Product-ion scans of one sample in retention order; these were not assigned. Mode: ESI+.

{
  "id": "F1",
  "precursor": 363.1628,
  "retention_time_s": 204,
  "masses": [305.158, 363.163],
  "heights": [336, 999]
}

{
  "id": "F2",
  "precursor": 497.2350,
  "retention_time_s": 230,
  "masses": [437.236, 438.239, 439.238, 495.241, 497.236],
  "heights": [395, 99, 73, 999, 156]
}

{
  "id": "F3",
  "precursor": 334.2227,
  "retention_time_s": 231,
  "masses": [97.100, 107.083, 109.103, 125.095, 171.102, 199.132, 215.128, 216.130, 217.140, 334.222],
  "heights": [35, 39, 48, 101, 33, 75, 999, 160, 54, 66]
}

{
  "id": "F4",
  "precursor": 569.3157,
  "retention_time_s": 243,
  "masses": [569.315],
  "heights": [999]
}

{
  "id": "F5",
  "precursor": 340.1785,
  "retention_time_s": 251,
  "masses": [189.042, 196.591, 340.177],
  "heights": [815, 463, 999]
}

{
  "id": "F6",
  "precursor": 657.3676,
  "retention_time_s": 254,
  "masses": [657.367, 657.488],
  "heights": [999, 25]
}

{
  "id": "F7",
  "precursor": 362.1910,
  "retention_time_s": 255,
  "masses": [209.049, 227.065, 245.071, 251.083, 362.190],
  "heights": [199, 159, 206, 158, 999]
}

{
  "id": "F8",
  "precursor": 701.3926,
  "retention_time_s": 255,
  "masses": [701.392],
  "heights": [999]
}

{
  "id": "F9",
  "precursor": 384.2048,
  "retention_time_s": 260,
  "masses": [144.079, 177.113, 381.700, 382.193, 384.206],
  "heights": [125, 109, 166, 159, 999]
}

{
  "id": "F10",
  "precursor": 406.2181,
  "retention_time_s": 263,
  "masses": [133.087, 144.074, 404.714, 406.216],
  "heights": [106, 94, 93, 999]
}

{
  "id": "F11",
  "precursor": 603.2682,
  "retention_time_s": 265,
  "masses": [209.052, 227.059, 228.067, 245.070, 246.073, 263.082, 264.087, 415.166, 416.169, 417.165, 433.177],
  "heights": [53, 408, 76, 574, 67, 349, 55, 999, 230, 87, 66]
}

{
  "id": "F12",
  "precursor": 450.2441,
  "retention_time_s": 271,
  "masses": [133.085, 305.152, 447.235, 448.240, 448.736, 450.243],
  "heights": [106, 55, 104, 107, 51, 999]
}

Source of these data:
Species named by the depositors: Homo sapiens
Instrument: maXis
Material: child mattress dust
Health: no asthma
Study: Mattress Dust
